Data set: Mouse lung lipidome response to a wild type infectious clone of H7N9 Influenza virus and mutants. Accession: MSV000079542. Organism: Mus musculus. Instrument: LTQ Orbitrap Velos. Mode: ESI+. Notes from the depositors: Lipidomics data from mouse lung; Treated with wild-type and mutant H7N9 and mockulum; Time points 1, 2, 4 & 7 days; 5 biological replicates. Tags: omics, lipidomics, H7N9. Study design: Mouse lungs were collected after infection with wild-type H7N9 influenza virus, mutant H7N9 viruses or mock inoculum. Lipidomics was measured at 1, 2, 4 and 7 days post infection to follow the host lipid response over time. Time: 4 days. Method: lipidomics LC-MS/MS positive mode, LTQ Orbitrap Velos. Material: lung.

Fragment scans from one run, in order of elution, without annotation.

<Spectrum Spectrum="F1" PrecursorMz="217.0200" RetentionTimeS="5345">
<masses>91.027 111.031 114.103 115.074 118.952 127.095 133.092 135.028 139.159 147.178 155.050 157.129 158.116 159.190 161.161 170.822 173.073 174.065 175.079 176.052 185.126 189.221 199.172 200.088</masses>
<heights>3.4 5.6 5.3 9.7 6.2 4.1 3.4 6.1 4.2 6.7 44.2 100.0 22.8 10.1 7.7 4.4 74.3 4.9 23.0 62.9 5.0 5.3 84.0 18.6</heights>
</Spectrum>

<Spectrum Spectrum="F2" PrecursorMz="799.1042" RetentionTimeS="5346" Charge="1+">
<masses>184.073 311.144 379.270 411.279 427.148 429.276 439.435 470.564 483.092 524.590 547.413 551.544 552.488 571.558 605.333 635.723 656.872 657.710 683.456 699.700 710.870 711.704 725.629 726.769 737.862 739.459 740.722 741.735 753.960 755.776 756.653 757.902 763.741 780.731 781.764 782.893</masses>
<heights>13.4 5.3 7.8 8.0 5.4 12.8 10.1 6.3 5.9 11.8 5.9 8.1 7.3 5.4 7.7 5.4 5.9 12.9 5.2 5.4 5.9 6.1 8.8 5.5 8.3 100.0 49.4 11.7 6.1 26.2 12.7 8.1 14.9 38.1 62.6 6.4</heights>
</Spectrum>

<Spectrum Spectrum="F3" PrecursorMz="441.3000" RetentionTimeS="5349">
<masses>123.070 129.038 136.966 181.042 193.069 195.113 197.084 209.072 216.974 221.134 251.139 253.158 255.106 259.068 267.185 269.135 283.200 293.215 301.299 309.126 311.093 315.128 323.186 325.230 341.246 353.262 367.214 381.234 383.305 385.190 395.348 405.318 406.268 423.323 424.408 432.835</masses>
<heights>15.4 10.2 10.7 16.8 12.9 10.6 10.1 13.3 9.2 11.2 16.8 17.6 13.3 17.3 18.3 32.7 25.3 12.3 9.6 50.7 33.5 31.3 10.1 16.0 10.3 39.9 36.3 72.4 23.3 15.4 26.7 15.0 9.4 100.0 41.5 11.3</heights>
</Spectrum>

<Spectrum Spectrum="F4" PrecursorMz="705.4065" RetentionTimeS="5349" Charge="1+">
<masses>123.042 158.977 181.083 183.062 184.073 185.076 200.188 259.065 270.803 290.112 441.402 453.221 469.327 477.266 529.493 537.496 579.361 584.937</masses>
<heights>9.2 3.6 5.9 4.4 55.0 9.1 3.7 100.0 3.5 3.6 4.0 9.6 24.4 3.3 3.6 3.6 10.8 3.4</heights>
</Spectrum>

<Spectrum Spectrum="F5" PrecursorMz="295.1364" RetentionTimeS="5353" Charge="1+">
<masses>123.081 137.057 139.158 149.124 167.120 177.082 179.161 181.053 197.159 207.138 221.206 235.088 237.062 238.029 239.167 241.232 249.289 253.184 259.241 267.324 277.166 278.164</masses>
<heights>7.5 6.3 3.0 7.3 3.8 4.3 4.9 3.6 3.4 6.4 4.6 15.5 100.0 6.4 3.6 3.1 5.1 6.6 8.4 5.1 70.8 6.4</heights>
</Spectrum>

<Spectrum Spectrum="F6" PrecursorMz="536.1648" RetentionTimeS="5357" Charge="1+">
<masses>100.112 147.066 149.045 167.056 221.084 223.064 225.043 239.095 281.052 299.062 320.920 326.966 341.019 344.977 358.844 359.029 415.037 417.858 476.871</masses>
<heights>3.7 3.5 57.5 11.3 11.9 10.2 4.1 6.4 75.7 100.0 4.2 5.1 9.4 22.6 5.2 15.5 43.3 13.7 14.9</heights>
</Spectrum>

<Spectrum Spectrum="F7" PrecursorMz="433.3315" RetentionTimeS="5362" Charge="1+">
<masses>85.070 99.056 127.025 141.031 148.939 208.962 210.881 239.009 275.040 289.036 293.099 307.142 319.060 320.844 321.876 322.903 323.936 345.275 373.230 375.254 415.306 416.278</masses>
<heights>34.0 15.1 55.7 70.0 19.7 4.7 6.6 4.1 98.4 100.0 34.1 26.3 11.5 65.3 3.3 50.5 4.3 4.8 6.3 4.1 19.9 7.2</heights>
</Spectrum>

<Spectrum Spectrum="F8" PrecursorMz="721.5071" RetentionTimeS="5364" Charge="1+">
<masses>100.112 181.081 184.073 185.077 584.439</masses>
<heights>3.7 3.0 100.0 11.1 3.0</heights>
</Spectrum>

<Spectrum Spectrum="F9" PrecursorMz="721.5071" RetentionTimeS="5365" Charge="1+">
<masses>184.024 195.137 269.268 291.305 371.243 449.543 473.399 475.373 485.417 491.398 515.621 517.352 527.421 533.439 537.401 547.446 549.408 559.247 573.541 575.439 589.541 591.504 597.554 623.626 633.479 643.696 645.588 647.090 661.545 662.481 663.426 664.472 677.525 679.303 703.508 704.712</masses>
<heights>34.0 6.7 6.9 7.2 7.5 8.3 6.2 9.4 7.5 6.6 8.8 18.0 7.2 7.7 7.4 11.7 9.1 6.5 6.2 6.0 8.2 9.0 8.1 9.4 23.6 7.2 8.5 11.1 66.6 7.7 18.0 6.3 9.9 8.0 100.0 12.2</heights>
</Spectrum>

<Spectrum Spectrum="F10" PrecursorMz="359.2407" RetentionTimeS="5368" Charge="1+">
<masses>100.118 123.072 137.098 179.059 181.098 185.102 197.172 205.085 211.086 213.200 227.095 228.151 229.191 231.219 237.082 245.274 247.219 255.199 267.135 271.212 281.225 283.093 285.228 296.338 299.115 300.175 301.198 311.125 313.262 315.050 317.097 323.279 324.049 331.233 341.231 342.217</masses>
<heights>8.1 21.4 7.9 11.9 7.7 6.9 12.1 5.4 15.1 7.3 7.1 6.5 6.9 5.8 11.2 5.4 19.3 12.0 8.6 38.8 5.6 10.4 23.9 7.1 41.9 7.0 21.7 6.3 9.5 6.5 11.3 16.6 6.2 5.6 100.0 51.5</heights>
</Spectrum>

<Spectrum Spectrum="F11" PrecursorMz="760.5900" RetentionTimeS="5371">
<masses>184.002 185.095 281.016 282.109 282.981 392.308 429.155 430.195 431.213 503.215 504.183 505.157 619.690 700.478 702.797 741.833 742.730 743.640</masses>
<heights>100.0 4.0 12.0 5.2 8.8 3.4 4.5 5.2 6.0 4.6 8.0 17.5 3.6 6.5 4.0 4.7 19.7 10.8</heights>
</Spectrum>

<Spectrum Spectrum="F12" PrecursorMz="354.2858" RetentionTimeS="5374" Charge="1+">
<masses>103.072 175.075 337.251</masses>
<heights>100.0 67.9 28.9</heights>
</Spectrum>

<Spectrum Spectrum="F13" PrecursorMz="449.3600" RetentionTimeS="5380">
<masses>95.086 97.922 109.101 120.020 123.117 137.133 149.023 151.027 151.147 190.960 259.283 346.406 361.308 379.419 389.233 431.319 431.354 431.430 449.359</masses>
<heights>2.5 2.2 4.2 2.1 6.6 3.4 5.9 2.6 2.5 2.2 2.5 2.1 4.3 2.3 5.7 4.6 4.9 3.3 100.0</heights>
</Spectrum>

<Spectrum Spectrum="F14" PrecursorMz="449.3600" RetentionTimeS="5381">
<masses>99.131 100.081 123.079 137.121 140.999 142.074 143.149 149.006 239.130 289.065 290.115 291.088 307.238 308.175 309.153 319.187 335.215 337.153 349.253 361.325 387.334 389.266 391.295 403.401 406.172 407.265 413.266 421.454 431.300 432.348 433.177</masses>
<heights>17.7 10.6 3.5 3.0 66.9 63.8 20.0 5.9 3.7 39.9 100.0 97.1 9.8 24.0 35.8 3.4 4.4 3.7 6.8 7.3 4.7 28.1 15.8 6.8 4.3 3.5 7.3 4.6 79.0 10.6 8.5</heights>
</Spectrum>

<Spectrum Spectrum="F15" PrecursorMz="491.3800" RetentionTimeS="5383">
<masses>123.106 211.124 255.146 263.170 309.242 319.250 329.278 361.267 375.368 377.341 379.254 391.382 392.331 403.292 417.441 431.276 432.302 433.371 435.345 445.465 446.369 449.853 455.309 461.408 473.357 474.436 483.104</masses>
<heights>4.3 3.8 3.8 3.7 3.0 3.6 7.0 3.8 5.2 5.3 3.1 6.9 8.1 17.6 12.2 33.7 3.5 19.3 6.8 4.8 10.3 12.5 11.3 3.6 100.0 17.0 5.9</heights>
</Spectrum>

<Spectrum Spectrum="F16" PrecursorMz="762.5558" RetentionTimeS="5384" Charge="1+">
<masses>183.973 184.908 577.640 607.372 663.448 702.690 744.714 745.677</masses>
<heights>39.7 3.7 3.7 8.7 100.0 5.1 10.0 5.3</heights>
</Spectrum>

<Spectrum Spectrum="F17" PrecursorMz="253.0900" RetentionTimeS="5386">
<masses>95.086 100.112 108.927 109.101 116.968 123.081 123.117 126.937 132.963 137.096 149.133 150.974 168.984 179.068 195.036 195.101 211.031 211.153 217.158</masses>
<heights>4.0 6.9 82.0 4.1 8.5 3.9 3.3 15.2 25.9 3.4 3.8 6.1 100.0 6.7 7.0 4.5 18.7 3.5 4.5</heights>
</Spectrum>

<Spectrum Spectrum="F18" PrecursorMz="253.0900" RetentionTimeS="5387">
<masses>123.089 125.115 151.086 165.100 168.992 177.072 179.026 193.081 195.078 197.089 207.195 210.950 217.203 235.114 236.118</masses>
<heights>6.3 3.1 3.1 3.6 6.5 4.2 6.2 15.2 12.3 4.5 7.1 100.0 11.7 41.5 3.9</heights>
</Spectrum>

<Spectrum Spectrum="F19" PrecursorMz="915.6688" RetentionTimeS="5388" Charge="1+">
<masses>469.322 470.173 830.528 855.840 897.090 897.900</masses>
<heights>100.0 3.2 3.4 5.4 5.8 11.8</heights>
</Spectrum>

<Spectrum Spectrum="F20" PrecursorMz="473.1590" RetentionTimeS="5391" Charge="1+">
<masses>103.076 116.968 123.042 181.084 195.036 195.099 197.079 209.079 211.094 237.083 253.141 255.120 257.174 267.121 281.136 296.942 305.093 311.145 313.161 325.162 341.159 361.160 399.200 417.219</masses>
<heights>14.7 20.0 9.2 6.3 100.0 4.1 6.2 8.1 4.0 40.3 3.8 8.7 3.2 12.5 5.0 10.5 3.3 3.6 3.9 5.1 8.8 9.6 3.0 14.4</heights>
</Spectrum>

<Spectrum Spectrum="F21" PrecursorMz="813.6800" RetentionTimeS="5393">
<masses>183.988 627.742 628.642 630.687 673.669 725.526 728.624 739.695 753.656 754.611 755.589 756.656 770.474 771.510 778.370 794.988 795.924</masses>
<heights>100.0 3.7 24.8 3.2 5.1 4.8 4.6 3.5 9.1 11.6 4.7 4.4 3.3 3.3 3.5 4.7 44.6</heights>
</Spectrum>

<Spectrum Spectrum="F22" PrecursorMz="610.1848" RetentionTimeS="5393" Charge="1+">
<masses>100.112 149.045 167.056 221.084 225.043 239.095 255.231 266.999 268.979 281.051 283.264 285.010 299.062 311.295 326.966 344.977 355.070 400.985 415.036 418.995</masses>
<heights>6.1 48.6 11.8 52.4 5.3 26.8 4.4 14.1 3.7 28.0 23.9 100.0 43.4 4.1 3.4 14.6 79.8 23.6 4.7 14.0</heights>
</Spectrum>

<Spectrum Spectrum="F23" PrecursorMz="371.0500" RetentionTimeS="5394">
<masses>116.968 195.036 268.950 310.997 329.008 353.044 371.055</masses>
<heights>15.1 100.0 8.4 10.4 10.0 3.9 5.0</heights>
</Spectrum>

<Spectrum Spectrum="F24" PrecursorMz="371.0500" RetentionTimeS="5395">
<masses>106.055 111.085 128.943 147.003 181.198 183.083 195.077 203.123 209.106 223.122 237.171 238.226 239.285 241.170 253.173 255.170 259.165 260.277 268.263 269.054 281.303 283.085 287.021 295.018 297.140 309.339 311.221 313.134 325.261 329.010 329.825 335.276 352.243 353.245 354.992</masses>
<heights>4.6 4.6 31.2 31.7 3.8 6.1 19.5 3.4 3.8 3.9 4.2 4.1 5.4 25.9 5.2 6.3 100.0 4.2 10.5 8.0 3.7 7.4 3.9 11.1 4.2 3.8 20.3 8.1 6.6 93.7 5.5 6.0 7.9 44.0 64.7</heights>
</Spectrum>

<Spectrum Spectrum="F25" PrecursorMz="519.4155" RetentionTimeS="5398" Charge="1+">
<masses>137.014 181.104 195.128 253.168 255.133 281.096 283.139 297.164 313.105 325.226 327.223 347.266 353.265 371.210 387.205 389.202 403.268 407.404 419.251 420.319 431.331 445.371 446.287 447.400 457.534 459.290 461.293 462.341 471.356 474.387 483.486 490.392 500.551 501.430 502.357 503.296</masses>
<heights>5.2 9.2 5.4 8.5 9.5 7.9 5.8 5.5 12.5 8.8 10.5 4.7 5.0 5.2 14.1 4.9 12.2 5.9 7.6 6.8 11.3 25.3 4.9 6.4 5.5 39.1 26.2 10.2 4.9 9.3 10.3 6.7 7.0 100.0 28.8 11.7</heights>
</Spectrum>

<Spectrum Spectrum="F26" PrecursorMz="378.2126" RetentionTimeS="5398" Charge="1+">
<masses>95.086 97.065 100.112 101.060 101.075 111.118 123.080 141.091 197.097 224.213 273.859 278.977 318.138 360.184 360.272</masses>
<heights>39.2 78.4 49.7 40.9 36.9 39.3 100.0 53.1 41.1 34.4 43.1 43.0 33.4 41.5 42.5</heights>
</Spectrum>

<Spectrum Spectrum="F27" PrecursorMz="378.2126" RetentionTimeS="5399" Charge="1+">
<masses>99.064 100.132 109.142 111.139 113.081 123.061 141.173 142.058 155.098 157.154 164.182 201.072 221.182 231.148 261.270 265.207 267.118 277.255 280.342 290.350 291.289 301.276 304.174 315.335 316.330 318.225 319.246 320.208 321.192 333.393 336.290 343.218 350.336 359.375 360.277 361.326</masses>
<heights>12.7 6.8 6.3 13.4 11.4 12.0 5.6 5.0 6.3 6.8 7.1 4.6 4.2 5.3 6.7 4.4 4.5 5.2 4.9 11.9 4.9 7.0 5.8 5.0 5.4 34.4 15.6 17.9 7.2 8.9 9.3 13.4 8.2 15.9 100.0 59.9</heights>
</Spectrum>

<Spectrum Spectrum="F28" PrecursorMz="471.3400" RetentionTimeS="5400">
<masses>181.116 197.032 207.133 208.996 211.030 223.105 235.118 237.104 253.169 267.076 270.228 271.195 281.119 283.076 297.161 311.164 325.182 329.120 330.207 331.221 339.112 341.169 353.247 355.298 381.224 383.158 385.939 395.383 397.212 411.133 413.232 425.449 435.325 453.304 454.296 462.567</masses>
<heights>9.7 9.1 10.9 25.2 9.0 10.6 12.2 17.2 10.1 23.5 27.5 47.4 14.6 16.5 15.6 25.5 15.0 9.0 17.8 15.2 20.8 18.8 21.2 12.7 14.9 28.8 9.9 9.0 28.0 37.0 31.7 14.6 9.5 100.0 42.3 10.5</heights>
</Spectrum>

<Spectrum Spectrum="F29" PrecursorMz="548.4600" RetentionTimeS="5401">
<masses>97.064 100.112 101.115 110.868 123.080 131.964 192.170 208.047 222.119 227.119 255.010 295.139 306.140 308.916 312.013 407.214 469.314</masses>
<heights>5.8 100.0 17.7 5.1 8.2 5.1 4.8 5.4 5.4 5.2 5.9 4.9 8.3 5.4 5.1 4.8 6.4</heights>
</Spectrum>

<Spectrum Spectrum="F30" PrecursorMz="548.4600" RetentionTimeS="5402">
<masses>123.034 137.027 269.067 305.128 306.160 342.196 345.142 347.348 363.145 402.453 413.146 417.174 418.166 427.388 434.409 444.326 448.439 449.349 463.185 474.435 475.393 487.514 488.355 489.450 492.537 493.388 495.226 502.238 503.375 506.537 512.421 513.337 514.305 518.432 530.391 531.330</masses>
<heights>4.7 4.3 8.0 8.3 10.9 4.6 5.3 4.5 5.2 6.2 7.3 6.9 15.1 4.8 5.3 4.8 9.8 37.9 5.9 13.4 10.2 6.4 38.1 23.9 5.7 8.7 4.5 6.2 11.7 5.4 9.8 7.7 7.4 8.0 100.0 44.2</heights>
</Spectrum>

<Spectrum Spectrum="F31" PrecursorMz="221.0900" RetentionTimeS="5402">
<masses>102.953 104.968 116.968 118.984 133.000 161.031 179.042 221.088</masses>
<heights>4.8 11.8 8.1 100.0 5.7 53.8 20.9 88.0</heights>
</Spectrum>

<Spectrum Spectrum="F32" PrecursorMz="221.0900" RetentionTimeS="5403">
<masses>85.071 110.991 121.045 125.093 131.089 137.089 139.037 147.130 148.891 151.136 159.080 161.046 163.147 165.068 175.188 177.171 179.124 180.005 192.145 193.160 203.093 203.973</masses>
<heights>3.5 4.6 6.8 3.7 3.3 17.3 3.5 8.1 4.4 10.5 5.3 41.0 22.4 11.3 21.1 11.7 31.0 7.2 4.2 14.4 100.0 6.7</heights>
</Spectrum>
